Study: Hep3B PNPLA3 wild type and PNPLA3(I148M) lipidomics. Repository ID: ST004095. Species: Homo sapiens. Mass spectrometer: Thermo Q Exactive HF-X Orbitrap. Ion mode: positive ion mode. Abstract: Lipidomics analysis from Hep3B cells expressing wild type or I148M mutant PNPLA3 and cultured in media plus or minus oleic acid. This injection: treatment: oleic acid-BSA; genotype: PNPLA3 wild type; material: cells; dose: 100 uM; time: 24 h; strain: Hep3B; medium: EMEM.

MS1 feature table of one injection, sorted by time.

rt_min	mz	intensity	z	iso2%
20.11	965.828	3.6e6	-	-
20.11	231.196	2.4e6	-	-
20.11	1811.514	2.1e6	-	-
20.11	934.095	2.0e6	-	-
20.11	917.623	2.0e6	-	-
20.11	231.447	1.8e6	-	-
20.11	639.583	1.1e6	-	-
20.12	1884.603	4.7e6	1	-
20.12	919.714	2.9e6	-	-
20.12	224.692	1.6e6	-	-
20.12	940.828	1.6e6	-	-
20.12	959.445	1.3e6	-	-
20.14	651.534	5.1e6	-	-
20.14	881.756	4.4e6	1	-
20.14	599.502	3.4e6	-	-
20.14	934.791	2.3e6	-	-
20.14	231.203	2.1e6	-	-
20.17	904.795	6.6e6	-	-
20.18	869.698	3.6e6	-	-
20.18	931.814	3.4e6	-	-
20.18	1703.509	3.3e6	-	-
20.18	916.825	3.3e6	-	-
20.18	895.714	3.2e6	-	-
20.20	848.893	5.0e6	-	-
20.20	1711.478	5.0e6	-	-
20.20	831.741	3.7e6	-	-
20.20	218.949	2.3e6	-	-
20.21	1634.522	7.4e6	-	-
20.23	218.698	3.2e6	-	-
20.23	1685.459	2.9e6	-	-
20.24	883.418	6.1e6	-	-
20.24	868.258	5.7e6	-	-
20.24	829.702	4.1e6	-	-
20.24	815.897	4.1e6	-	-
20.24	875.259	3.4e6	-	-
20.24	849.222	3.1e6	-	-
20.24	218.943	3.1e6	-	-
20.24	218.692	2.8e6	-	-
20.24	302.791	2.8e6	-	-
20.24	549.462	2.8e6	-	-
20.24	212.439	2.7e6	-	-
20.24	549.513	2.4e6	-	-
20.26	875.868	6.6e6	-	-
20.26	857.063	5.1e6	-	-
20.26	842.576	4.8e6	-	-
20.26	1710.538	4.5e6	-	-
20.26	212.194	2.9e6	-	-
20.26	212.445	2.6e6	-	-
20.27	908.761	2.5e6	-	-
20.27	892.947	2.3e6	-	-
20.29	827.710	5.8e6	1	-
20.29	855.734	2.7e6	-	-
20.29	225.202	2.4e6	-	-
20.30	1808.574	3.3e6	-	-
20.30	931.816	2.9e6	-	-
20.30	225.196	1.7e6	-	-
20.32	1781.554	3.6e6	1	-
20.32	1737.499	3.5e6	-	-
20.32	857.759	3.5e6	-	-
20.32	1684.461	2.6e6	-	-
20.33	860.768	2.9e6	-	-
20.33	1756.543	2.3e6	-	-
20.35	1693.522	4.5e6	1	88
20.35	895.715	3.7e6	1	-
20.35	657.592	3.6e6	-	-
20.35	1762.506	2.0e6	1	87
20.36	1668.509	3.2e6	-	-
20.36	1788.524	1.5e6	1	-
20.36	438.378	1.4e6	-	-
20.38	1835.599	6.5e6	1	85
20.38	909.786	4.5e6	1	-
20.38	702.651	2.1e6	-	-
20.38	700.605	1.5e6	-	-
20.39	956.826	6.4e6	1	-
20.39	982.840	4.8e6	-	-
20.39	883.774	4.5e6	1	-
20.39	947.745	4.0e6	-	-
20.39	718.646	2.6e6	-	-
20.39	683.656	1.8e6	-	-
20.39	724.604	1.7e6	-	-
20.39	231.700	1.4e6	-	-
20.41	921.730	3.5e6	1	-
20.41	684.612	2.1e6	-	-
20.41	1816.553	1.1e6	-	-
20.42	1774.582	4.9e6	1	-
20.42	990.851	2.0e6	-	-
20.42	617.549	1.7e6	-	-
20.44	1719.538	7.7e6	1	92
20.44	944.826	7.0e6	1	-
20.44	909.732	3.4e6	1	-
20.44	985.882	2.6e6	-	-
20.44	963.906	1.8e6	-	-
20.44	302.793	1.6e6	-	-
20.44	1765.531	1.6e6	-	-
20.44	222.202	1.5e6	-	-
20.45	1823.598	6.0e6	-	-
20.45	883.716	3.5e6	-	-
20.45	1822.589	3.0e6	-	-
20.45	1738.512	3.0e6	-	-
20.45	1821.586	1.6e6	-	-
20.45	302.788	1.2e6	-	-
20.47	1713.498	3.4e6	-	-
20.47	884.718	3.3e6	-	-
20.47	870.249	2.9e6	-	-
20.47	1712.497	1.9e6	-	-
20.47	215.698	1.8e6	-	-
20.47	215.692	1.7e6	-	-
20.47	215.943	1.7e6	-	-
20.48	1795.567	2.5e6	1	-
20.48	1688.486	2.0e6	-	-
20.50	591.531	4.1e6	1	-
20.50	857.700	2.7e6	-	-
20.50	893.802	2.6e6	-	-
20.51	930.836	4.7e6	-	-
20.51	1630.496	4.6e6	-	-
20.51	723.601	2.9e6	-	-
20.51	729.656	1.8e6	-	-
20.51	1802.543	1.7e6	-	-
20.51	965.834	1.4e6	-	-
20.53	1800.594	3.3e6	1	-
20.53	815.708	2.4e6	-	-
20.53	313.321	1.5e6	-	-
20.53	703.655	1.2e6	-	-
20.54	1824.603	6.4e6	1	36
20.54	1861.618	4.7e6	-	-
20.54	1849.614	4.1e6	1	89
20.54	1876.638	2.2e6	-	-
20.54	663.453	1.8e6	-	-
20.56	961.822	5.6e6	1	-
20.56	999.777	5.5e6	1	35
20.56	1020.891	4.3e6	1	-
20.56	1019.877	2.3e6	-	-
20.56	244.707	2.1e6	-	-
20.56	244.714	1.7e6	-	-
20.56	244.965	1.4e6	-	-
20.56	615.534	1.4e6	-	-
20.56	760.582	1.1e6	-	-
20.56	217.104	1.0e6	-	-
20.56	639.581	8.8e5	-	-
20.59	653.550	6.5e6	1	-
20.59	935.805	6.3e6	1	-
20.59	973.762	6.2e6	1	-
20.59	665.655	4.0e6	-	-
20.59	994.877	3.0e6	-	-
20.59	699.603	2.8e6	-	-
20.59	687.630	2.1e6	-	-
20.59	666.601	2.0e6	-	-
20.59	658.596	1.9e6	-	-
20.59	238.210	1.7e6	-	-
20.59	1875.635	1.7e6	-	-
20.59	526.431	1.6e6	-	-
20.59	244.958	1.5e6	-	-
20.59	238.454	1.2e6	-	-
20.59	914.873	9.7e5	-	-
20.60	1862.622	6.2e6	1	109
20.60	746.660	2.2e6	-	-
20.60	238.204	1.7e6	-	-
20.60	512.416	1.1e6	-	-
20.62	853.795	4.3e6	-	-
20.62	274.274	2.3e6	-	-
20.62	668.617	2.0e6	-	-
20.62	482.405	1.7e6	-	-
20.63	824.769	6.3e6	1	-
20.63	923.744	5.0e6	-	-
20.63	944.859	4.3e6	-	-
20.63	966.848	3.2e6	-	-
20.65	902.952	7.6e6	-	-
20.65	902.330	4.2e6	-	-
20.66	225.707	4.9e6	-	-
20.66	885.790	3.8e6	-	-
20.66	225.951	3.3e6	-	-
20.66	225.957	3.0e6	-	-
20.66	225.828	2.1e6	-	-
20.68	225.700	6.0e6	-	-
20.68	943.845	5.4e6	-	-
20.68	1786.591	5.2e6	-	-
20.68	302.792	3.3e6	-	-
20.69	339.289	2.9e6	-	-
20.72	870.248	6.3e6	-	-
20.72	932.832	5.1e6	-	-
20.72	219.196	4.7e6	-	-
20.72	219.453	3.3e6	-	-
20.72	219.202	3.2e6	-	-
20.72	219.447	2.7e6	-	-
20.74	933.832	4.9e6	-	-
20.75	843.571	7.9e6	1	-
20.75	858.092	7.2e6	-	-
20.75	631.564	4.7e6	-	-
20.75	859.106	4.1e6	-	-
20.75	212.692	2.9e6	-	-
20.75	212.698	2.8e6	-	-
20.75	212.948	2.1e6	-	-
20.77	1715.512	3.5e6	-	-
20.78	549.488	6.5e6	1	-
20.78	1741.526	2.5e6	1	-
20.80	978.848	6.5e6	1	-
20.80	992.865	3.5e6	1	-
20.80	881.809	3.1e6	-	-
20.80	1767.541	2.1e6	-	-
20.80	302.790	1.7e6	-	-
